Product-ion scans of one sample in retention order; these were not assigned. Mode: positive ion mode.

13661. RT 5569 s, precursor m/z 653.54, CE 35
635.50 = 100
403.34 = 11
401.17 = 7
383.40 = 13
265.38 = 7

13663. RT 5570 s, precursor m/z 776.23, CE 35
740.79 = 97
739.93 = 58
502.91 = 62
445.10 = 21
429.03 = 48
370.98 = 30
355.13 = 27
341.08 = 25
281.10 = 100
267.00 = 21

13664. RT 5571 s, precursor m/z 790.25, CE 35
518.65 = 24
502.97 = 48
445.01 = 64
429.01 = 76
370.93 = 79
355.07 = 50
341.02 = 29
325.02 = 15
296.95 = 32
281.04 = 100

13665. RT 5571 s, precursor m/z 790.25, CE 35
503.45 = 46
446.09 = 26
444.94 = 46
372.10 = 33
371.05 = 32
356.06 = 43
355.14 = 40
341.03 = 36
282.09 = 40
281.01 = 100

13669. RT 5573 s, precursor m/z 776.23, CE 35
740.60 = 100
739.86 = 13
502.95 = 46
445.01 = 18
429.05 = 36
370.98 = 22
355.12 = 23
341.09 = 16
281.09 = 68
267.04 = 10

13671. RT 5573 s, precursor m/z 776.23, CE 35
760.55 = 27
742.36 = 83
741.37 = 28
505.02 = 58
504.00 = 25
502.94 = 46
431.05 = 33
428.94 = 23
283.10 = 36
281.02 = 100

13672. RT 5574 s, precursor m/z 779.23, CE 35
761.41 = 45
743.59 = 100
506.15 = 31
504.88 = 63
503.86 = 33
446.95 = 24
431.10 = 31
429.15 = 24
371.99 = 34
281.04 = 32

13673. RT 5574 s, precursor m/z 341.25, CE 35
325.19 = 100
301.22 = 4
249.25 = 5

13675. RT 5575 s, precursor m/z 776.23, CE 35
740.70 = 100
740.04 = 22
502.87 = 77
444.97 = 24
428.99 = 36
371.03 = 43
355.00 = 26
341.01 = 27
296.99 = 20
280.98 = 83

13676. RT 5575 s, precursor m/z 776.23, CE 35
742.76 = 100
504.57 = 64
502.94 = 56
431.03 = 51
429.03 = 60
372.17 = 35
357.02 = 44
283.10 = 54
282.04 = 38
281.02 = 79

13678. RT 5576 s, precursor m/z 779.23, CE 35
760.30 = 57
743.80 = 57
743.20 = 92
505.88 = 78
505.03 = 51
447.93 = 77
432.26 = 66
283.13 = 83
282.14 = 100
281.16 = 59

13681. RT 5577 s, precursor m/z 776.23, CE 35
741.47 = 100
740.29 = 28
504.04 = 21
502.85 = 24
445.03 = 14
430.01 = 17
370.98 = 21
355.10 = 22
282.08 = 34
281.07 = 39

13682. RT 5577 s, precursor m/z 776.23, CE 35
742.03 = 100
504.88 = 68
503.66 = 61
430.23 = 50
373.07 = 49
370.79 = 41
357.14 = 42
283.10 = 66
282.06 = 53
281.07 = 89

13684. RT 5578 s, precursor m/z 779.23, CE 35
760.77 = 83
760.05 = 91
743.53 = 100
519.51 = 66
505.84 = 97
432.05 = 58
430.22 = 71
371.09 = 58
283.10 = 90
282.16 = 54

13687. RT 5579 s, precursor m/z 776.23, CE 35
741.80 = 90
741.18 = 93
740.46 = 38
503.97 = 28
502.89 = 72
445.34 = 22
429.24 = 32
355.08 = 31
282.10 = 52
281.14 = 100

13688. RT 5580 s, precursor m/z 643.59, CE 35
643.43 = 8
626.11 = 9
625.10 = 8
599.14 = 9
597.34 = 9
589.31 = 7
569.53 = 14
336.36 = 36
335.38 = 100
308.16 = 10

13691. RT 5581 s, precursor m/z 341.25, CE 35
323.22 = 100
305.30 = 9
247.21 = 6
172.92 = 8
168.93 = 5
159.01 = 5
142.93 = 5
120.90 = 4

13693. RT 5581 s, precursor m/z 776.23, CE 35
741.47 = 100
504.04 = 34
502.85 = 26
445.95 = 15
444.91 = 14
371.90 = 19
356.10 = 14
355.11 = 16
282.03 = 33
281.07 = 46

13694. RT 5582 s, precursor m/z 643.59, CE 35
643.68 = 12
625.86 = 9
624.94 = 10
615.60 = 6
417.36 = 5
415.42 = 7
336.45 = 56
335.33 = 100
308.45 = 13
245.27 = 6

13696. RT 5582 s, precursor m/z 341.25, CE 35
323.22 = 100
305.33 = 9
299.36 = 4
247.20 = 7
173.01 = 6
169.01 = 4

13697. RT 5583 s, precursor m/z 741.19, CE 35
722.31 = 100
695.37 = 39
639.27 = 45
585.81 = 39
559.14 = 35
435.08 = 59
407.25 = 94
321.08 = 51
314.12 = 39
313.11 = 46

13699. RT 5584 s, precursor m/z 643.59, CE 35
625.22 = 42
608.32 = 8
607.23 = 19
594.34 = 7
593.53 = 13
371.99 = 7
355.05 = 16
336.34 = 39
335.33 = 100
307.58 = 7

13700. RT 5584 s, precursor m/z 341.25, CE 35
323.28 = 100
305.21 = 7
247.21 = 6
173.05 = 7
120.95 = 4

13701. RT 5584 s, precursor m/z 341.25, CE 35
325.30 = 100
307.20 = 7

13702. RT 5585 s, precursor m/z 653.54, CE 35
635.52 = 100
622.31 = 6
607.21 = 6
599.56 = 15
579.47 = 5
403.28 = 7
383.43 = 16
369.24 = 4
323.27 = 6

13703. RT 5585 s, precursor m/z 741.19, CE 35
737.42 = 44
723.31 = 100
722.16 = 57
700.11 = 34
644.60 = 37
624.60 = 34
588.97 = 40
466.33 = 34
393.55 = 35
309.26 = 38

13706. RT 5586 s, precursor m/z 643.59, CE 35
627.23 = 62
626.26 = 100
616.13 = 37
609.19 = 38
602.64 = 33
600.34 = 28
585.38 = 39
363.53 = 28
337.32 = 63
336.21 = 98

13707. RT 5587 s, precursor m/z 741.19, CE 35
723.08 = 100
722.17 = 40
691.36 = 29
673.49 = 31
525.14 = 35
508.36 = 47
489.56 = 30
391.19 = 33
309.32 = 43
255.28 = 28

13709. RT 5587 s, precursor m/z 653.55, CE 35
635.48 = 100
383.28 = 8

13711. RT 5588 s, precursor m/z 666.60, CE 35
650.36 = 20
649.34 = 100
632.30 = 10
631.51 = 21
621.19 = 11
608.88 = 11
607.39 = 10
469.34 = 13
338.26 = 13
311.43 = 11

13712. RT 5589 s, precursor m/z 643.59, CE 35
627.26 = 37
626.52 = 100
609.18 = 32
598.58 = 19
507.73 = 23
411.00 = 25
354.71 = 20
336.41 = 99
335.29 = 38
308.37 = 20

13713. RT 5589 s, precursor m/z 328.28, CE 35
310.17 = 100
292.25 = 5
282.16 = 8
250.26 = 8
228.16 = 5
214.08 = 6

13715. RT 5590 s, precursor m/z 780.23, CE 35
779.84 = 33
762.59 = 38
744.30 = 100
720.15 = 22
505.87 = 37
504.74 = 23
372.64 = 18
357.91 = 18
296.92 = 29
281.08 = 49

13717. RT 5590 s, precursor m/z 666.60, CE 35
649.50 = 100
628.94 = 13
605.50 = 16
603.98 = 25
478.84 = 17
439.33 = 17
435.12 = 15
415.05 = 23
311.75 = 13
307.25 = 15

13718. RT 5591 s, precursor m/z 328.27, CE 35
310.16 = 100
282.09 = 7
250.23 = 7
228.10 = 6
214.15 = 7

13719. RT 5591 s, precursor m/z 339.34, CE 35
322.25 = 100
321.21 = 27
304.41 = 73
303.66 = 17
283.29 = 8
269.16 = 7
255.22 = 5
241.20 = 5
170.98 = 7
150.03 = 5

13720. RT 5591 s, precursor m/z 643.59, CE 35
627.50 = 41
626.68 = 79
598.48 = 25
577.42 = 27
576.62 = 29
513.25 = 23
411.20 = 25
336.26 = 100
335.51 = 55
221.13 = 19

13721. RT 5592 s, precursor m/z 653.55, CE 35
635.59 = 100
634.89 = 16
599.65 = 9
451.02 = 6
403.47 = 10
401.32 = 6
389.12 = 5
383.25 = 11
323.21 = 5
265.40 = 5

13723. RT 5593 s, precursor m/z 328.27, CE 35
310.18 = 100
292.24 = 5
282.14 = 8
250.18 = 7
249.07 = 4
228.14 = 4

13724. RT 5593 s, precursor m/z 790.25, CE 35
771.32 = 22
502.92 = 61
445.03 = 63
429.09 = 35
370.95 = 83
354.99 = 48
341.02 = 38
325.00 = 34
281.03 = 100
266.90 = 27

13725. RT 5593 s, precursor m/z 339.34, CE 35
322.27 = 100
321.15 = 34
304.35 = 69
303.26 = 13
269.31 = 6
255.21 = 8
241.12 = 9
227.12 = 5
171.04 = 6
134.93 = 5

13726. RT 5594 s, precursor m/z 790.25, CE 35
772.46 = 23
502.79 = 39
445.91 = 29
430.03 = 59
371.89 = 33
371.01 = 28
356.17 = 34
341.08 = 39
281.10 = 100
267.07 = 22

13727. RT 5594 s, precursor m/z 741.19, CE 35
723.93 = 55
723.15 = 69
719.11 = 53
696.07 = 100
686.71 = 48
674.29 = 44
648.83 = 53
587.42 = 45
571.37 = 45
526.99 = 60

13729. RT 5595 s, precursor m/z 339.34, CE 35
322.32 = 100
321.14 = 26
304.30 = 68
303.39 = 12
283.36 = 4
269.23 = 4
255.18 = 5
227.22 = 5
226.09 = 6
163.00 = 4

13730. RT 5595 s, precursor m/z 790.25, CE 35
771.75 = 15
502.96 = 50
444.99 = 33
429.08 = 44
370.95 = 46
355.14 = 33
340.92 = 26
281.13 = 100
266.99 = 22
251.02 = 16

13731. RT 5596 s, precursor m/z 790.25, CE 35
772.63 = 59
503.91 = 81
502.76 = 33
429.99 = 31
429.11 = 34
370.95 = 39
324.86 = 42
297.78 = 29
282.09 = 100
281.11 = 76

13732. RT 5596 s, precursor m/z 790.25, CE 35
504.87 = 60
503.90 = 37
502.86 = 42
447.06 = 60
430.95 = 39
356.30 = 48
355.17 = 58
343.07 = 35
280.97 = 100
266.85 = 42

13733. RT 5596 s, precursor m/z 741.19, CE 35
741.52 = 34
724.31 = 44
723.53 = 100
696.24 = 34
695.40 = 32
652.85 = 47
611.44 = 50
521.43 = 44
433.47 = 37
308.24 = 34

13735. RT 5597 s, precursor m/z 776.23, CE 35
740.77 = 96
740.08 = 71
518.83 = 12
503.10 = 42
444.96 = 38
428.99 = 45
370.97 = 28
355.06 = 31
340.94 = 24
281.04 = 100

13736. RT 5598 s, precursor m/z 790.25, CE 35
715.25 = 12
502.93 = 30
445.16 = 30
428.98 = 40
370.98 = 48
355.03 = 52
341.06 = 26
281.06 = 100
267.02 = 22
265.21 = 15

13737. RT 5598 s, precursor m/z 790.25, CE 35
772.76 = 38
503.91 = 69
445.93 = 38
444.92 = 39
428.95 = 52
372.05 = 53
355.04 = 68
282.12 = 55
281.12 = 100
267.07 = 37

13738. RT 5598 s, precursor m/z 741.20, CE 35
724.49 = 73
723.47 = 100
709.23 = 16
696.17 = 44
656.24 = 27
648.38 = 22
641.00 = 17
409.28 = 18
273.10 = 17
227.14 = 20

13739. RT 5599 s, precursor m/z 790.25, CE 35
520.73 = 36
446.16 = 55
428.83 = 33
372.95 = 50
356.95 = 36
283.08 = 55
282.06 = 71
280.99 = 100
268.01 = 70
266.91 = 36

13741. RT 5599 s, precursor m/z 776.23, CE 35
757.58 = 18
740.52 = 100
739.74 = 19
502.98 = 58
445.07 = 38
428.95 = 39
370.97 = 25
355.10 = 27
281.04 = 59
266.90 = 27

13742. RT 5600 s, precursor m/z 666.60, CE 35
649.01 = 29
648.26 = 100
634.31 = 58
625.07 = 32
613.36 = 39
425.38 = 35
351.25 = 31
337.04 = 27
311.45 = 75
281.02 = 43

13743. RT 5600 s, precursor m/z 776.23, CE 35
742.40 = 100
504.90 = 81
503.99 = 43
502.94 = 40
447.05 = 45
431.02 = 56
371.03 = 36
283.12 = 70
282.07 = 43
281.09 = 64

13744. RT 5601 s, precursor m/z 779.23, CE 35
779.53 = 26
760.50 = 24
743.34 = 31
719.45 = 26
502.90 = 36
447.89 = 24
430.05 = 54
282.05 = 40
281.02 = 100
266.99 = 28

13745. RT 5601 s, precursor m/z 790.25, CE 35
756.22 = 34
504.12 = 65
503.03 = 45
444.77 = 49
372.96 = 100
371.01 = 32
355.39 = 44
324.96 = 39
283.04 = 42
281.01 = 99

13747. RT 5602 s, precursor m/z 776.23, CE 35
757.54 = 8
740.52 = 100
503.00 = 48
444.79 = 15
429.01 = 19
370.99 = 18
355.20 = 25
341.01 = 11
281.08 = 46
266.92 = 8

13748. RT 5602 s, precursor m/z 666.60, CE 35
649.30 = 49
648.38 = 100
639.66 = 21
625.44 = 27
621.15 = 29
612.40 = 24
530.47 = 26
337.17 = 37
309.22 = 20
281.22 = 42

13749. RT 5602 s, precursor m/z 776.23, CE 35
759.42 = 20
741.55 = 100
740.67 = 33
503.88 = 32
502.96 = 19
445.02 = 19
430.07 = 15
429.15 = 18
341.03 = 16
281.06 = 46

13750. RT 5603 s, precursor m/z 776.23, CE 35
760.28 = 36
742.56 = 77
505.13 = 82
504.09 = 43
502.84 = 31
431.19 = 41
430.11 = 33
283.08 = 52
281.97 = 30
281.08 = 100

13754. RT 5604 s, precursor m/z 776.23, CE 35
742.07 = 47
741.44 = 100
740.68 = 43
503.91 = 49
503.11 = 49
430.09 = 38
429.06 = 46
341.09 = 36
282.08 = 42
280.99 = 58

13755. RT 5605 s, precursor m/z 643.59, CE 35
625.27 = 17
590.10 = 6
585.58 = 10
584.39 = 5
569.64 = 5
565.04 = 5
337.40 = 11
336.36 = 33
335.37 = 100
308.19 = 4

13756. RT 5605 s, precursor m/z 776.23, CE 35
760.42 = 38
759.38 = 47
742.45 = 85
505.01 = 90
504.06 = 45
428.93 = 54
372.98 = 45
371.21 = 45
281.02 = 100
267.13 = 58

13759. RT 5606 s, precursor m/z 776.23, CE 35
741.31 = 100
504.08 = 65
502.83 = 48
444.90 = 21
430.05 = 51
371.95 = 31
355.98 = 25
355.02 = 33
282.08 = 38
281.01 = 50

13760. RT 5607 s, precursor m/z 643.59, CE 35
643.74 = 13
626.24 = 22
625.27 = 23
607.57 = 12
585.47 = 12
569.17 = 8
550.47 = 9
336.46 = 41
335.40 = 100
253.02 = 11

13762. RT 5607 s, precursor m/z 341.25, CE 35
323.20 = 100
305.35 = 9
247.20 = 6
172.98 = 8
158.98 = 6
134.94 = 4
120.97 = 4

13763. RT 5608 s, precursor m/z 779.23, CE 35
778.84 = 57
761.49 = 37
760.51 = 31
743.35 = 26
505.99 = 100
447.69 = 25
431.98 = 31
429.88 = 35
283.08 = 50
282.29 = 43

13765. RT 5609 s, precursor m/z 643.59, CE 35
643.52 = 7
625.60 = 13
597.69 = 8
594.47 = 6
409.96 = 5
356.17 = 5
336.28 = 40
335.37 = 100
308.29 = 22
255.19 = 5

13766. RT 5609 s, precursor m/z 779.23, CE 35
779.59 = 53
761.40 = 100
743.39 = 65
504.69 = 71
501.26 = 52
447.76 = 53
430.96 = 70
372.89 = 55
281.03 = 68
267.10 = 97

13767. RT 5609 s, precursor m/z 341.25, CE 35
323.20 = 100
305.16 = 8
299.29 = 4
247.16 = 6
172.92 = 8
169.01 = 5
159.00 = 5
134.99 = 4

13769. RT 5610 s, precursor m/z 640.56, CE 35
623.40 = 30
622.54 = 100
612.80 = 27
591.27 = 22
491.50 = 20
390.32 = 64
389.32 = 24
372.45 = 20
335.53 = 27
333.42 = 36

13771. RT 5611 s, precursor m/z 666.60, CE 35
650.55 = 18
649.44 = 100
625.22 = 21
607.38 = 14
593.53 = 14
565.30 = 14
429.29 = 16
370.75 = 14
311.45 = 19
287.48 = 15

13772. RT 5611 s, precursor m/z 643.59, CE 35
626.98 = 57
626.36 = 28
609.15 = 11
608.28 = 12
595.08 = 19
574.04 = 10
554.70 = 12
393.32 = 20
336.37 = 100
335.45 = 28

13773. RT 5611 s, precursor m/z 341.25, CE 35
323.22 = 100
305.24 = 10
299.28 = 4
247.25 = 6
173.03 = 7
158.95 = 5
143.01 = 5
120.89 = 5

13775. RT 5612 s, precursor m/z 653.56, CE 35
635.48 = 100
403.30 = 6
401.21 = 7
389.26 = 6
383.24 = 14

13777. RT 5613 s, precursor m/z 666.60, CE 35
649.37 = 100
631.20 = 12
621.02 = 25
618.39 = 11
609.54 = 18
575.30 = 11
553.63 = 12
537.34 = 11
526.99 = 11
309.32 = 17

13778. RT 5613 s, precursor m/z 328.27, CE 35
310.16 = 100
292.09 = 5
282.26 = 9
250.13 = 6
228.13 = 6
214.10 = 4
128.93 = 4

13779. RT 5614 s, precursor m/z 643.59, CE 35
627.31 = 19
626.44 = 75
608.99 = 15
594.91 = 23
552.61 = 14
391.29 = 10
337.33 = 28
336.39 = 60
335.28 = 100
310.74 = 10

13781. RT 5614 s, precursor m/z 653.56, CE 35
635.51 = 100
617.77 = 4
439.24 = 4
389.14 = 6
383.35 = 15
305.23 = 5

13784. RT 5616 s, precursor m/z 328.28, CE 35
310.18 = 100
282.18 = 8
250.18 = 7
228.11 = 5
214.11 = 6

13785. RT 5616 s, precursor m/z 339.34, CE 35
322.28 = 100
321.19 = 32
304.30 = 65
303.44 = 13
283.43 = 5
269.30 = 7
255.23 = 5
213.18 = 5
171.12 = 5
135.00 = 7

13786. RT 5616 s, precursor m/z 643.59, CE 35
627.38 = 21
626.75 = 57
603.16 = 22
602.06 = 34
599.20 = 21
591.29 = 17
336.39 = 98
335.41 = 100
308.30 = 17
265.06 = 20

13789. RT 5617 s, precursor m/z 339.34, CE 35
322.26 = 100
321.21 = 30
304.34 = 79
303.27 = 10
283.30 = 7
255.25 = 4
241.12 = 4
227.20 = 6
213.12 = 6
149.02 = 6

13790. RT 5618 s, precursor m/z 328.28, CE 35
310.22 = 100
292.22 = 6
282.16 = 7
214.15 = 4

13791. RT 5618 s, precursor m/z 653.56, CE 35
636.83 = 6
635.56 = 100
634.90 = 9
581.38 = 6
443.33 = 6
383.14 = 14
373.25 = 5
355.38 = 4
323.41 = 4
265.22 = 4

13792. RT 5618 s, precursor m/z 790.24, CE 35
771.33 = 29
503.26 = 27
502.58 = 31
445.04 = 34
428.88 = 59
370.97 = 54
355.09 = 37
341.08 = 38
325.13 = 26
281.01 = 100

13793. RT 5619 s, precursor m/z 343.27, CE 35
325.17 = 100
307.30 = 4
249.20 = 4

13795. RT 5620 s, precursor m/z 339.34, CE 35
322.25 = 100
321.15 = 27
304.30 = 72
303.49 = 8
283.31 = 6
255.40 = 4
241.23 = 5
227.21 = 5

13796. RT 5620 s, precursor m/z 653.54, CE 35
636.59 = 5
635.67 = 100
634.89 = 21
599.49 = 4
439.54 = 5
406.89 = 4
403.24 = 6
401.18 = 9
389.35 = 9
383.23 = 17

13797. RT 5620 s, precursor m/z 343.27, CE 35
325.23 = 100
123.03 = 4

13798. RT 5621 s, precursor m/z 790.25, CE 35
772.59 = 22
771.59 = 33
503.11 = 33
445.03 = 37
429.07 = 48
371.05 = 65
355.14 = 34
341.03 = 33
281.01 = 100
266.85 = 58

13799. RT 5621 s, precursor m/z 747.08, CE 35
729.25 = 31
728.32 = 100
723.26 = 31
710.64 = 19
688.56 = 24
611.14 = 19
523.35 = 18
504.99 = 26
338.60 = 23
327.23 = 25

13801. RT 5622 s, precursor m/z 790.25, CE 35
518.81 = 17
502.96 = 60
444.93 = 55
428.99 = 35
371.08 = 78
355.11 = 25
341.10 = 37
297.09 = 28
281.10 = 100
267.03 = 24

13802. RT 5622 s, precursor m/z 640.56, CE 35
622.39 = 100
612.59 = 32
408.06 = 22
406.79 = 39
390.29 = 41
389.28 = 49
388.09 = 21
335.31 = 29
333.49 = 46
283.23 = 31

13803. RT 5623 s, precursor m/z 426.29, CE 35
408.99 = 10
408.36 = 100
407.58 = 11
398.14 = 7
395.17 = 10
377.02 = 12
369.24 = 13
367.33 = 9
326.94 = 8
141.93 = 7

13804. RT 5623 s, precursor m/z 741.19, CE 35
724.34 = 43
723.42 = 38
722.66 = 100
705.38 = 66
704.19 = 51
694.90 = 56
676.53 = 50
501.43 = 38
447.43 = 52
411.53 = 40

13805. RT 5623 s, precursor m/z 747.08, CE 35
747.47 = 63
729.37 = 77
728.39 = 59
720.92 = 41
710.42 = 100
702.35 = 39
673.38 = 55
552.26 = 43
435.47 = 53
415.18 = 41

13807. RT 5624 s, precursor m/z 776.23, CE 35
758.46 = 21
757.43 = 22
740.49 = 100
502.85 = 49
444.90 = 26
429.05 = 58
370.99 = 40
341.11 = 27
281.14 = 72
265.03 = 14

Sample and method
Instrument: LTQ-FT (Thermo Fisher Scientific)
Run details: a blank or control run
Dataset: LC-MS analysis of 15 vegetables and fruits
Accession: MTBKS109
